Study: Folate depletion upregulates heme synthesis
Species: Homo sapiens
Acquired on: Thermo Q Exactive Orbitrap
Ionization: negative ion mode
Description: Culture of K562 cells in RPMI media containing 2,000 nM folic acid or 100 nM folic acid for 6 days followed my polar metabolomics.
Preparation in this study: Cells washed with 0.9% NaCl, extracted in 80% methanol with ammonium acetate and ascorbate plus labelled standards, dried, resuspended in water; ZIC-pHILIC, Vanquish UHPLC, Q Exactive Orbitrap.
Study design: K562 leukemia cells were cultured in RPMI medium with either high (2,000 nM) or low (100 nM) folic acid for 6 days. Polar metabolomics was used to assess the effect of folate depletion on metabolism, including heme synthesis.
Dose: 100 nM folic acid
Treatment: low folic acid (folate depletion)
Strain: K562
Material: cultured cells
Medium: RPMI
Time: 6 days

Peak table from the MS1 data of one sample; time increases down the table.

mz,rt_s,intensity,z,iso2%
269.030,215,1.3e5,-,-
208.025,215,1.3e5,-,-
175.044,215,1.2e5,-,-
276.072,215,1.2e5,-,-
407.099,215,1.1e5,-,-
259.064,215,9.7e4,-,-
93.034,215,9.7e4,-,-
323.041,215,8.6e4,-,-
171.103,215,8.5e4,-,-
343.078,215,8.1e4,-,-
398.073,215,8.0e4,-,-
388.089,215,7.2e4,-,-
345.046,217,6.4e5,1,-
81.046,217,6.0e5,-,-
198.041,217,3.7e5,-,-
367.052,217,3.5e5,1,20
351.057,217,2.9e5,-,-
313.067,217,2.9e5,1,-
249.025,217,2.7e5,-,-
242.030,217,2.7e5,-,-
136.060,217,2.0e5,-,-
150.056,217,2.0e5,-,-
287.088,217,1.7e5,-,-
320.062,217,1.5e5,-,-
361.041,217,1.5e5,-,-
335.025,217,1.5e5,-,-
341.051,217,1.3e5,-,-
154.051,217,1.2e5,-,-
347.062,217,1.1e5,-,-
150.019,217,1.1e5,-,-
142.998,217,1.0e5,-,-
116.959,217,9.8e4,-,-
240.013,217,9.6e4,-,-
458.094,217,8.9e4,-,-
233.012,217,8.1e4,-,-
213.051,217,7.5e4,-,-
355.067,217,7.5e4,-,-
346.041,217,7.3e4,-,-
305.051,218,5.0e5,-,-
228.051,219,7.3e5,1,-
355.031,219,3.9e5,1,-
209.056,219,3.6e5,-,-
84.009,219,2.6e5,-,-
177.022,219,2.2e5,-,-
203.056,219,1.8e5,-,-
253.083,219,1.7e5,-,-
299.088,219,1.7e5,-,-
155.035,219,1.2e5,-,-
276.044,219,9.9e4,-,-
343.031,219,8.1e4,-,-
262.056,219,7.6e4,-,-
229.083,219,7.4e4,-,-
260.077,219,7.3e4,-,-
213.040,221,7.7e5,1,-
76.970,221,4.4e5,-,-
195.030,221,2.7e5,-,-
241.046,221,2.1e5,-,-
153.019,221,2.0e5,-,-
203.002,221,1.4e5,-,-
226.047,221,1.2e5,-,-
178.026,221,1.2e5,-,-
207.041,221,1.1e5,-,-
197.056,221,9.3e4,-,-
149.994,221,7.4e4,-,-
306.055,221,7.2e4,-,-
237.051,222,7.9e4,-,-
184.062,223,3.7e5,-,-
127.040,223,1.9e5,-,-
289.020,223,1.6e5,-,-
818.559,223,1.1e5,-,-
135.945,223,1.1e5,-,-
848.604,223,9.8e4,-,-
168.082,223,9.3e4,-,-
184.996,225,4.4e5,-,-
166.051,225,2.2e5,-,-
96.977,225,1.7e5,-,-
154.987,225,1.1e5,-,-
331.078,225,1.1e5,-,-
96.993,227,4.2e5,-,-
184.943,227,4.1e5,-,-
125.996,227,3.2e5,-,-
371.026,227,2.9e5,1,-
197.020,227,1.6e5,-,-
278.034,227,1.3e5,-,-
822.581,227,1.0e5,-,-
351.093,227,8.1e4,-,-
284.041,230,4.2e5,1,-
289.101,230,4.2e5,1,-
137.035,230,3.8e5,-,-
289.039,230,2.4e5,-,-
95.980,230,2.1e5,-,-
115.076,230,1.7e5,-,-
294.179,230,1.6e5,-,-
80.998,230,1.3e5,-,-
98.001,230,1.3e5,-,-
297.025,230,1.1e5,-,-
193.062,230,9.5e4,-,-
399.068,230,9.5e4,-,-
184.939,232,2.8e5,-,-
289.056,232,2.7e5,1,-
